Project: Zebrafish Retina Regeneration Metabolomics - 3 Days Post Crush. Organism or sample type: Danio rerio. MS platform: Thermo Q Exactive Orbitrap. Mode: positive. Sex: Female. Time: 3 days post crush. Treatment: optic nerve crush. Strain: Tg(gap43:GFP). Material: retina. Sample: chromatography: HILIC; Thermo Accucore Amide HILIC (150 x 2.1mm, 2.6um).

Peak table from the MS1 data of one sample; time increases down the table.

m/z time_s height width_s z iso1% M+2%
82.053 379 2.5e6 4 - - -
95.061 379 1.3e6 5 - - -
157.080 379 1.3e6 5 - - -
153.085 379 1.2e6 6 - - -
81.045 379 9.3e5 6 - - -
138.066 379 7.8e5 6 - - -
94.053 379 7.6e5 5 - - -
159.076 379 7.5e5 5 - - -
153.089 379 7.1e5 6 - - -
680.174 379 6.7e5 4 - - -
160.048 379 4.8e5 6 - - -
93.045 379 3.9e5 4 - - -
111.069 379 3.6e5 4 - - -
140.058 379 3.3e5 6 - - -
198.385 379 3.1e5 5 - - -
83.061 379 3.1e5 4 - - -
477.086 379 2.5e5 4 - - -
455.104 379 2.4e5 4 - - -
287.221 379 1.7e5 14 - - -
134.071 379 1.7e5 6 - - -
87.726 379 1.6e5 8 - - -
121.086 379 1.6e5 20 - - -
111.055 379 1.6e5 13 - - -
215.139 380 3.4e6 3 1 16 -
439.131 380 2.6e6 6 1 21 -
461.113 380 2.3e6 5 1 23 -
184.073 380 1.4e6 13 - - -
189.134 380 8.7e5 7 - - -
102.055 380 7.2e5 4 - - -
221.066 380 5.1e5 6 - - -
258.025 380 4.8e5 6 - - -
228.116 380 4.5e5 8 - - -
154.097 380 2.8e5 4 - - -
247.227 380 2.3e5 9 - - -
87.727 380 2.1e5 9 - - -
197.079 380 2.0e5 6 - - -
157.074 380 1.9e5 4 - - -
202.192 380 1.8e5 5 - - -
160.097 380 1.7e5 5 - - -
198.094 381 3.1e6 7 - - -
242.051 381 2.7e6 7 1 10 -
109.076 381 9.9e5 6 - - -
143.081 381 7.9e5 5 - - -
174.112 381 5.8e5 15 - - -
166.086 381 2.2e5 9 - - -
153.079 381 1.9e5 6 - - -
214.101 383 2.9e6 6 - - -
288.074 383 3.5e5 6 - - -
147.101 383 2.1e5 27 - - -
150.102 383 2.1e5 6 - - -
203.139 383 1.9e5 4 - - -
197.090 384 1.4e6 8 - - -
183.043 384 6.4e5 4 - - -
184.094 384 4.8e5 9 - - -
310.056 384 3.1e5 5 - - -
270.064 384 2.7e5 6 - - -
213.064 384 2.7e5 6 - - -
218.084 384 2.5e5 7 - - -
219.071 384 2.3e5 4 - - -
316.076 384 2.0e5 7 - - -
290.938 385 1.5e6 6 - - -
406.132 385 1.5e6 4 - - -
144.102 385 7.1e5 7 - - -
424.912 385 6.8e5 6 - - -
216.080 385 6.8e5 6 - - -
205.118 385 6.5e5 7 - - -
244.075 385 4.5e5 8 - - -
214.064 385 4.2e5 7 - - -
402.930 385 2.7e5 5 - - -
172.938 385 2.7e5 6 - - -
332.192 385 2.4e5 5 - - -
354.078 385 2.4e5 4 - - -
189.087 385 2.3e5 5 - - -
294.094 385 2.0e5 9 - - -
383.130 385 1.9e5 4 - - -
121.966 385 1.6e5 28 - - -
137.046 385 1.6e5 5 - - -
179.073 385 1.5e5 5 - - -
233.113 386 3.5e6 5 1 9 -
247.129 386 2.9e6 6 1 14 -
297.111 386 1.5e6 4 - - -
327.129 386 1.4e6 5 1 17 -
291.021 386 1.4e6 4 - - -
162.117 386 1.4e6 8 - - -
162.107 386 1.3e6 8 - - -
269.160 386 1.2e6 8 1 14 -
112.076 386 9.7e5 6 - - -
162.105 386 6.7e5 10 - - -
162.106 386 6.7e5 9 - - -
162.090 386 6.6e5 5 - - -
319.093 386 6.6e5 4 - - -
162.118 386 6.5e5 12 - - -
243.145 386 6.0e5 4 - - -
424.995 386 4.5e5 4 - - -
103.039 386 4.3e5 8 - - -
186.107 386 4.0e5 4 - - -
168.096 386 3.7e5 4 - - -
236.113 386 3.6e5 12 - - -
178.945 386 3.4e5 6 - - -
72.081 386 3.2e5 14 - - -
